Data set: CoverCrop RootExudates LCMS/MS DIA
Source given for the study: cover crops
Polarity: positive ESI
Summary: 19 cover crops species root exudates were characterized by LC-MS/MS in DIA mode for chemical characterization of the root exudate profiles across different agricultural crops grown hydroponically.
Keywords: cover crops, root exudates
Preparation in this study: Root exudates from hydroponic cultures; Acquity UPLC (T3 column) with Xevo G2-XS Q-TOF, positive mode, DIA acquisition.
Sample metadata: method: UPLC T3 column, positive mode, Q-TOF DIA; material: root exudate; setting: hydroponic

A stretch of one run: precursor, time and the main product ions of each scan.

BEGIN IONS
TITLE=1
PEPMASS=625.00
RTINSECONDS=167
295.0759 12
289.0610 14
279.0941 8
275.1093 20
274.0984 11
273.0944 100
262.1361 8
261.1313 65
215.0527 22
213.0076 9
204.9812 30
201.0470 9
193.9664 10
160.9910 8
138.0554 10
130.0861 9
121.0279 11
99.0082 16
END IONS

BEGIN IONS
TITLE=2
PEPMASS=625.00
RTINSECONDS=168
295.0769 13
289.0608 14
279.0949 7
275.1100 22
274.0976 12
273.0949 100
262.1363 7
261.1314 56
231.0183 8
215.0526 21
213.0080 11
204.9810 26
201.0461 7
193.9660 8
138.0555 9
130.0855 8
121.0278 10
99.0081 15
END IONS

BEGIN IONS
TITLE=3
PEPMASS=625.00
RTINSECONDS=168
295.0770 13
289.0604 15
279.0949 6
275.1097 26
274.0975 11
273.0946 100
262.1362 7
261.1315 55
231.0183 7
215.0521 19
213.0076 10
204.9809 20
193.9660 7
157.0499 7
138.0553 6
130.0860 9
121.0275 9
99.0079 15
END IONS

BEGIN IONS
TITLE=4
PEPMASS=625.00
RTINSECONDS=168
295.0765 12
289.0603 14
279.0941 6
275.1100 31
274.0976 11
273.0944 100
262.1354 7
261.1314 55
231.0185 7
215.0526 16
213.0077 10
204.9812 17
201.0463 5
193.9665 6
157.0499 6
130.0856 8
121.0273 8
99.0080 15
END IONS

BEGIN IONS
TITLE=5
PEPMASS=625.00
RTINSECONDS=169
295.0770 13
289.0602 15
279.0949 6
275.1102 31
274.0975 12
273.0945 100
262.1358 7
261.1312 59
231.0190 8
215.0527 15
213.0078 11
204.9812 16
201.0471 5
193.9665 6
157.0500 7
130.0859 8
121.0271 8
99.0082 16
END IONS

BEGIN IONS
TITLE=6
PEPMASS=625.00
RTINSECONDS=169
295.0772 12
289.0603 16
279.0947 6
275.1099 26
274.0977 12
273.0945 100
262.1356 8
261.1315 67
231.0179 8
215.0527 16
213.0073 10
204.9813 19
193.9662 6
157.0500 6
146.0630 6
130.0861 7
121.0277 9
99.0079 15
END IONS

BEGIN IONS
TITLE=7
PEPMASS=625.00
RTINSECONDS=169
295.0770 12
289.0603 14
275.1093 18
274.0976 11
273.0945 100
262.1357 9
261.1314 81
231.0184 7
215.0527 17
213.0076 9
204.9812 24
201.0470 7
193.9662 7
160.9911 6
146.0632 7
130.0859 7
121.0276 9
99.0081 14
END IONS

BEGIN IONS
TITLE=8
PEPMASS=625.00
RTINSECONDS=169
371.0087 7
295.0766 10
289.0607 12
279.0929 8
275.1092 10
274.0983 10
273.0945 89
262.1353 12
261.1315 100
215.0531 18
213.0070 8
204.9814 30
193.9665 9
160.9910 8
146.0632 7
130.0868 9
121.0280 10
99.0080 11
END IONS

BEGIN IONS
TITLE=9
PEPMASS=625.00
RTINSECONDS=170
371.0088 6
295.0777 7
289.0610 7
279.0950 7
274.0995 7
273.0951 61
262.1358 12
261.1318 100
215.0531 16
213.0087 5
204.9814 26
201.0472 6
193.9666 8
160.9909 7
149.0243 5
130.0863 6
121.0284 7
99.0086 7
END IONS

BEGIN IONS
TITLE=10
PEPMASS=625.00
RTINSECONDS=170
371.0080 6
295.0777 5
289.0605 5
279.0946 5
277.1307 4
274.0976 5
273.0949 43
262.1357 12
261.1316 100
215.0531 14
204.9815 22
201.0467 5
193.9667 6
160.9908 5
137.0832 4
130.0864 5
121.0278 6
99.0083 5
END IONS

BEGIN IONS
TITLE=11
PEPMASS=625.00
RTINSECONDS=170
371.0075 4
289.0610 5
284.1152 4
279.0940 4
277.1286 6
274.0982 4
273.0948 35
262.1354 12
261.1315 100
215.0533 13
204.9816 18
193.9668 5
160.9915 5
137.0838 5
136.0761 4
130.0865 5
121.0280 4
99.0081 4
END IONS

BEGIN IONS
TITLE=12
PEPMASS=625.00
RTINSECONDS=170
371.0078 5
319.1518 5
295.0778 4
289.0603 5
284.1145 5
277.1300 8
274.0979 4
273.0951 38
262.1349 11
261.1316 100
215.0532 16
204.9813 19
193.9668 6
160.9911 5
137.0836 6
130.0861 5
121.0281 5
99.0079 5
END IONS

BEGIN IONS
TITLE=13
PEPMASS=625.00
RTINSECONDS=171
371.0080 7
319.1523 6
295.0773 6
289.0600 8
284.1146 6
277.1292 10
274.0983 7
273.0946 58
262.1348 12
261.1313 100
215.0526 25
213.0074 6
204.9811 25
193.9664 8
160.9915 7
137.0836 8
121.0281 7
99.0081 8
END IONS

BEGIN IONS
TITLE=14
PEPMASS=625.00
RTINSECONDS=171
371.0078 11
295.0779 14
289.0606 13
279.0945 9
277.1299 12
274.0984 11
273.0949 98
262.1356 11
261.1315 100
231.0193 9
215.0528 43
213.0078 9
204.9815 41
193.9671 13
160.9909 10
137.0841 9
121.0280 12
99.0079 13
END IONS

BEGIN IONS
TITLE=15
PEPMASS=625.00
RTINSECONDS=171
389.1060 8
371.0081 13
295.0783 13
289.0602 13
279.0943 10
277.1297 8
274.0989 11
273.0948 100
261.1316 55
215.0533 42
213.0075 7
204.9811 46
201.0474 9
193.9665 15
160.9911 11
149.0239 8
121.0279 13
99.0080 12
END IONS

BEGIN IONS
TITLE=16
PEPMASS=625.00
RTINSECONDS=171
389.1059 10
371.0071 16
352.9971 10
295.0766 11
289.0606 12
279.0944 10
274.0983 12
273.0948 100
261.1312 30
215.0526 38
204.9811 60
201.0471 9
193.9662 17
160.9911 14
149.0238 10
121.0279 15
108.0451 10
99.0078 10
END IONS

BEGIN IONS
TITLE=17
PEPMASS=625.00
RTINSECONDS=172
389.1056 15
371.0071 21
352.9975 11
295.0774 10
289.0607 10
279.0941 14
274.0976 11
273.0948 100
261.1308 15
215.0529 32
210.0772 12
204.9810 73
201.0463 12
193.9666 21
160.9912 18
149.0233 10
121.0280 16
108.0444 13
END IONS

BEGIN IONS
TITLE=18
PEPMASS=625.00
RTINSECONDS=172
389.1058 17
371.0082 24
352.9966 14
293.0306 12
279.0936 12
273.0945 100
215.0530 26
210.0762 11
209.0038 11
204.9810 86
201.0467 13
193.9665 24
162.0422 17
160.9914 21
149.0234 12
138.0555 11
121.0282 20
108.0445 19
END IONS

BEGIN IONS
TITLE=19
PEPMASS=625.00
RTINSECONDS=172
389.1056 19
371.0076 25
352.9969 16
293.0306 14
279.0938 16
273.0947 100
220.1331 15
215.0525 21
204.9811 96
201.0470 16
193.9668 27
162.0422 24
160.9915 24
160.1120 14
149.0239 13
138.0549 14
121.0284 19
108.0448 19
END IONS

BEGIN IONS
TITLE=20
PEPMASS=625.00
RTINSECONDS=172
393.2480 14
389.1057 16
371.0076 28
352.9978 17
279.0947 14
273.0948 92
220.1333 19
215.0531 17
204.9810 100
193.9663 27
177.0662 15
162.0425 34
160.9914 24
160.1119 18
138.0552 14
135.0324 19
121.0285 20
108.0449 15
END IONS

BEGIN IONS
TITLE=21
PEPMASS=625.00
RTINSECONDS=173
389.1064 16
371.0080 28
352.9974 16
293.0308 13
279.0941 14
273.0951 80
237.9562 12
220.1335 16
215.0532 16
204.9812 100
193.9662 27
177.0663 20
162.0427 45
160.9914 21
160.1121 13
138.0550 14
135.0323 24
121.0286 18
END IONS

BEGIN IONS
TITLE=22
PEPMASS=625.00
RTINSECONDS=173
393.2468 11
389.1052 14
371.0075 31
352.9966 19
293.0296 12
281.1472 11
273.0945 66
237.9560 12
215.0532 13
209.0032 12
204.9809 100
193.9658 27
177.0661 23
162.0423 49
160.9911 22
138.0549 11
135.0322 26
121.0280 19
END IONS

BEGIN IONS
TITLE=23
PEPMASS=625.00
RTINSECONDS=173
598.2767 11
389.1062 12
371.0079 32
352.9973 18
293.0301 14
281.1479 11
273.0949 57
237.9564 13
215.0525 11
209.0026 12
204.9813 100
193.9662 28
177.0665 27
162.0426 56
160.9914 22
135.0323 30
134.0491 13
121.0282 17
END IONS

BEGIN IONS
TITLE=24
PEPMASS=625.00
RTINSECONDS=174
598.2761 17
389.1055 11
371.0075 32
357.0190 10
352.9971 18
293.0296 14
273.0945 51
237.9560 14
209.0025 12
204.9811 100
193.9664 29
177.0663 28
162.0424 61
160.9913 22
135.0322 32
134.0486 14
121.0282 18
108.0206 10
END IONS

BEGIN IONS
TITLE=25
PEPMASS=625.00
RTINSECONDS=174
598.2765 23
389.1053 10
371.0077 32
357.0195 10
352.9973 19
293.0298 14
273.0949 51
237.9563 13
209.0025 12
204.9813 100
193.9665 29
177.0664 29
162.0427 68
160.9913 21
135.0322 36
134.0478 14
121.0283 19
108.0213 11
END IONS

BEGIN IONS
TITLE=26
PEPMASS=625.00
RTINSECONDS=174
598.2762 22
371.0074 31
357.0193 10
352.9970 20
293.0298 14
273.0947 62
237.9560 14
215.0528 10
209.0026 13
204.9811 100
193.9664 30
177.0663 35
162.0426 76
160.9913 19
135.0322 41
134.0484 18
121.0282 19
108.0208 13
END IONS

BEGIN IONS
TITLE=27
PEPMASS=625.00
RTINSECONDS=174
598.2751 17
371.0077 33
357.0190 11
352.9975 19
293.0302 14
273.0949 79
237.9561 13
215.0536 13
209.0027 13
204.9811 100
193.9665 29
177.0661 41
162.0427 89
160.9915 22
135.0322 48
134.0485 19
121.0282 20
108.0208 14
END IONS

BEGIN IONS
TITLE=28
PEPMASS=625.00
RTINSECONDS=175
598.2769 12
393.2472 11
371.0081 29
352.9972 17
293.0300 13
273.0948 96
237.9566 12
215.0530 14
209.0022 12
204.9812 92
193.9665 26
177.0665 49
162.0427 100
160.9914 20
135.0323 57
134.0488 23
121.0281 19
108.0209 17
END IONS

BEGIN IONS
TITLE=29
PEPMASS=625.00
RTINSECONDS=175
393.2468 11
389.1052 10
371.0075 21
352.9983 12
295.0778 10
289.0597 11
274.0983 11
273.0947 99
215.0531 13
204.9812 66
193.9668 20
177.0663 47
162.0425 100
160.9919 15
135.0321 55
134.0483 22
121.0280 15
108.0209 16
END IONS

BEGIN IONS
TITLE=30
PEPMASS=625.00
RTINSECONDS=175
393.2475 11
389.1054 10
371.0080 11
295.0767 11
289.0603 11
274.0981 11
273.0945 98
215.0531 15
204.9813 44
177.0664 47
162.0427 100
160.9914 11
158.0967 11
135.0322 57
134.0483 22
121.0277 11
108.0208 17
96.0447 11
END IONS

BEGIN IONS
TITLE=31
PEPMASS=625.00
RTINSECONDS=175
393.2471 10
389.1057 11
295.0770 10
289.0610 9
279.0943 9
274.0980 9
273.0949 88
215.0530 13
204.9813 21
190.1235 10
177.0663 47
163.0448 9
162.0427 100
158.0968 10
135.0322 54
134.0484 21
108.0211 16
96.0447 13
END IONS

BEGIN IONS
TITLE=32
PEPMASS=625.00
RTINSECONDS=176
393.2465 9
389.1050 9
295.0769 9
274.0983 9
273.0946 75
215.0525 14
204.9809 10
201.0473 9
190.1238 10
177.0660 46
163.0448 9
162.0422 100
158.0965 12
135.0319 52
134.0481 23
108.0204 16
99.0082 8
96.0448 15
END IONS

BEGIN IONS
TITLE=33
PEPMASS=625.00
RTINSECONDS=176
393.2475 9
389.1058 10
279.0943 9
274.0991 7
273.0948 60
215.0534 14
190.1239 7
177.0663 47
163.0448 9
162.0425 100
158.0962 12
152.0701 8
148.0396 9
135.0322 54
134.0479 22
108.0209 17
96.0448 12
84.9602 8
END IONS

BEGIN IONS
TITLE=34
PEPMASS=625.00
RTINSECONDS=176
393.2477 8
389.1056 8
279.0940 7
273.0947 43
215.0532 13
201.0473 6
177.0664 47
163.0443 10
162.0426 100
158.0968 12
152.0712 7
148.0399 7
138.0553 6
135.0322 54
134.0481 24
108.0210 16
96.0451 8
84.9601 7
END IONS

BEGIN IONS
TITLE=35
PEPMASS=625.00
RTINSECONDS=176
393.2470 6
389.1053 6
279.0935 5
273.0947 30
215.0529 10
177.0664 48
163.0448 11
162.0425 100
160.0399 5
158.0965 10
152.0703 5
148.0397 6
138.0551 5
135.0319 51
134.0482 23
108.0209 16
107.0380 5
84.9602 6
END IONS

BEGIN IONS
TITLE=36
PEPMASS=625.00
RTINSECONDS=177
393.2457 5
389.1053 5
279.0941 5
273.0948 21
215.0528 7
178.0684 5
177.0660 47
163.0448 10
162.0424 100
160.0397 5
158.0955 6
148.0396 5
136.0358 5
135.0319 50
134.0480 23
108.0209 17
107.0383 6
84.9603 5
END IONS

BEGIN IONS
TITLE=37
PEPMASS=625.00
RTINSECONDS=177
389.1059 4
279.0939 4
273.0948 17
215.0532 6
178.0690 5
177.0662 45
163.0448 10
162.0425 100
160.0390 5
158.0964 4
148.0395 4
138.0553 4
136.0364 5
135.0319 49
134.0481 23
108.0208 16
107.0377 5
84.9600 4
END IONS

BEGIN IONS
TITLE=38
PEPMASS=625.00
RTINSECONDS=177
393.2462 5
389.1053 4
279.0934 5
273.0949 16
215.0533 6
178.0677 5
177.0660 45
163.0450 10
162.0424 100
160.0391 5
148.0394 5
138.0555 5
135.0320 50
134.0969 6
134.0481 21
108.0208 16
107.0372 5
84.9599 6
END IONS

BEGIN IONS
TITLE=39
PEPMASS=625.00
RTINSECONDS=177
393.2460 6
389.1069 6
279.0940 7
273.0951 23
215.0535 9
201.0476 6
177.0664 48
163.0450 10
162.0424 100
160.0397 5
148.0397 6
138.0554 6
135.0321 49
134.0968 9
134.0482 22
108.0208 15
107.0372 5
84.9600 7
END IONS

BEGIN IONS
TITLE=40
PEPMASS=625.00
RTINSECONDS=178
393.2477 9
389.1052 11
279.0946 10
273.0950 37
215.0535 17
201.0472 10
177.0662 46
163.0450 10
162.0421 100
152.0704 8
148.0399 12
138.0555 11
135.0321 48
134.0969 15
134.0483 21
108.0207 15
84.9604 13
77.0391 7
END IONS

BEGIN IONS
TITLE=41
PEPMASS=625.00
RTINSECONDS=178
393.2480 16
389.1060 18
279.0944 16
273.0950 56
215.0528 25
201.0464 15
177.0661 40
163.0448 10
162.0418 100
148.0401 19
138.0556 20
135.0321 42
134.0971 19
134.0486 17
112.1126 11
108.0205 13
91.0546 11
84.9603 20
END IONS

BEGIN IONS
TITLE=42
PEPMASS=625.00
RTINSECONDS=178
393.2469 26
389.1063 33
366.1989 20
281.1499 18
279.0933 29
273.0952 77
215.0528 39
201.0470 26
177.0652 34
162.0410 100
152.0678 20
148.0398 38
138.0553 37
135.0319 39
134.0963 29
112.1133 22
84.9599 32
77.0382 19
END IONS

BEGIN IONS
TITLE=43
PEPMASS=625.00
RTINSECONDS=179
393.2480 39
389.1057 59
366.2001 38
281.1480 33
279.0938 41
273.0951 83
215.0531 38
201.0475 42
177.0671 29
166.0507 30
162.0404 100
152.0690 30
148.0394 57
138.0553 69
135.0322 34
134.0965 34
112.1129 34
84.9598 46
END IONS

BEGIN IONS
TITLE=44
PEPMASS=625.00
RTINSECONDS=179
393.2469 51
389.1058 86
366.2006 40
319.1373 37
281.1489 56
279.0938 50
273.0945 70
201.0471 46
167.0848 38
166.0502 38
162.0396 100
152.0697 34
148.0395 78
138.0557 92
135.0333 44
134.0965 40
112.1123 39
84.9599 54
END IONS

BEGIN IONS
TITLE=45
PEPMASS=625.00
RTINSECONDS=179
393.2462 52
389.1066 87
366.2003 38
319.1371 43
281.1479 60
279.0951 50
273.0942 52
201.0475 46
174.1488 32
166.0499 35
162.0390 90
148.0398 98
138.0554 100
135.0327 40
134.0968 38
112.1122 38
84.9600 51
77.0389 34
END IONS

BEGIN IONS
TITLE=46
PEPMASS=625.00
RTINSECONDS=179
393.2482 43
389.1057 84
366.2007 38
319.1360 36
281.1478 48
279.0939 50
273.0949 49
201.0463 39
166.0509 28
162.0389 75
148.0395 100
146.0632 31
138.0554 84
135.0324 37
134.0966 38
112.1127 36
84.9602 44
77.0386 33
END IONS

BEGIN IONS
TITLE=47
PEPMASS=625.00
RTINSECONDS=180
393.2465 38
389.1063 65
366.1995 29
319.1363 39
281.1477 29
279.0941 38
273.0950 36
201.0473 32
178.0510 25
162.0387 57
148.0397 100
146.0627 30
138.0553 55
135.0324 32
134.0967 32
112.1127 28
84.9600 35
77.0388 26
END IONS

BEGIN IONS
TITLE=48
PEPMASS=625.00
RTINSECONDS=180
393.2474 42
389.1052 68
319.1365 39
305.1560 27
279.0936 36
273.0953 35
201.0473 33
174.1489 26
162.0382 57
148.0398 100
146.0626 30
138.0553 50
135.0329 38
134.0968 28
112.1121 27
98.0971 27
84.9602 35
77.0388 25
END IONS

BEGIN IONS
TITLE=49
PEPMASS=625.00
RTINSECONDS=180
393.2461 47
389.1060 85
319.1370 62
305.1577 47
279.0945 46
273.0954 46
201.0470 39
174.1486 33
162.0388 68
148.0399 100
146.0633 40
138.0553 49
135.0329 37
134.0973 39
112.1125 36
98.0971 37
91.0543 31
84.9604 50
END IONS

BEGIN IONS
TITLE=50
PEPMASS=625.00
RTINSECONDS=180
393.2473 83
389.1060 100
319.1367 92
305.1586 74
279.0946 69
273.0949 60
201.0469 54
174.1489 40
162.0382 97
148.0396 94
146.0635 54
138.0552 61
134.0963 54
116.1077 42
112.1124 48
98.0967 46
91.0541 39
84.9595 58
END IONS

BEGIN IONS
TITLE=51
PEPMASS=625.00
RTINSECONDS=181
393.2467 91
389.1053 100
319.1366 97
305.1570 83
279.0937 63
273.0944 46
201.0475 54
162.0390 98
149.0243 44
148.0401 63
146.0627 45
138.0550 56
134.0968 56
116.1073 42
112.1123 47
98.0966 45
91.0548 41
84.9601 64
END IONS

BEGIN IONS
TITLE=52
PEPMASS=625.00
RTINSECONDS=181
393.2462 79
389.1056 87
319.1370 100
305.1571 87
279.0939 59
273.0952 39
201.0462 57
174.1480 35
162.0381 81
149.0234 34
146.0629 38
138.0550 52
134.0967 72
116.1073 37
112.1127 43
98.0968 40
91.0546 35
84.9596 52
END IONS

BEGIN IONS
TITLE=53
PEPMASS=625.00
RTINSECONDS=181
393.2467 79
389.1060 78
319.1367 97
305.1580 100
280.1560 30
279.0943 46
201.0480 46
174.1488 34
162.0383 69
149.0233 30
146.0634 40
138.0549 51
134.0970 73
116.1075 35
112.1125 34
98.0969 37
91.0548 30
84.9602 48
END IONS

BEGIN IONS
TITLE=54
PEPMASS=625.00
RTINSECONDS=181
393.2473 58
389.1053 75
319.1364 70
305.1573 100
280.1558 24
279.0938 38
201.0466 39
174.1486 30
162.0386 57
149.0241 27
146.0631 35
138.0549 54
134.0965 50
116.1075 30
112.1124 26
108.0450 23
98.0963 35
84.9598 42
END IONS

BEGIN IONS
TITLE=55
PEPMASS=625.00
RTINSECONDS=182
393.2463 50
389.1052 62
319.1372 58
305.1575 100
279.0937 34
215.0529 18
201.0476 31
174.1489 22
162.0385 43
149.0244 23
146.0627 34
138.0553 52
134.0966 35
116.1068 22
112.1123 21
98.0969 26
91.0544 21
84.9602 30
END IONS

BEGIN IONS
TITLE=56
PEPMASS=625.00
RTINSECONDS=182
393.2473 45
389.1057 49
319.1368 47
305.1575 100
279.0940 29
215.0526 15
201.0467 24
174.1480 18
162.0381 40
149.0238 21
146.0638 34
138.0549 49
134.0966 18
116.1071 20
112.1119 19
98.0967 25
91.0542 17
84.9599 23
END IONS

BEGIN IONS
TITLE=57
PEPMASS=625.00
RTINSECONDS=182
393.2466 38
389.1051 36
319.1365 45
306.1623 14
305.1576 100
279.0940 18
201.0470 18
174.1493 14
162.0386 31
152.0711 14
149.0238 16
146.0632 23
138.0552 34
116.1076 16
112.1127 16
98.0969 19
91.0543 14
84.9600 19
END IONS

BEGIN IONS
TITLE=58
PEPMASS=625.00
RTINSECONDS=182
393.2474 33
389.1050 29
319.1366 37
306.1614 11
305.1576 100
279.0935 16
201.0476 16
174.1491 13
162.0380 27
152.0699 11
149.0242 15
146.0626 18
138.0555 22
116.1076 14
112.1122 14
98.0975 17
91.0543 13
84.9603 17
END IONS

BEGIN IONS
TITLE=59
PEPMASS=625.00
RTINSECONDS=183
393.2466 30
389.1048 24
319.1361 34
306.1606 13
305.1573 100
279.0940 16
261.1312 9
201.0471 13
174.1492 12
162.0382 24
149.0235 14
146.0630 13
138.0555 14
116.1071 14
112.1126 15
98.0971 15
91.0549 10
84.9600 15
END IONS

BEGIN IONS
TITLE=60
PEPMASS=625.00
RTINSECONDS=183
393.2474 24
389.1057 20
319.1374 30
306.1620 14
305.1576 100
279.0938 13
201.0471 12
174.1490 10
162.0382 22
149.0240 13
146.0630 9
116.1074 13
112.1129 11
108.0452 8
106.0656 8
98.0969 14
91.0543 8
84.9601 12
END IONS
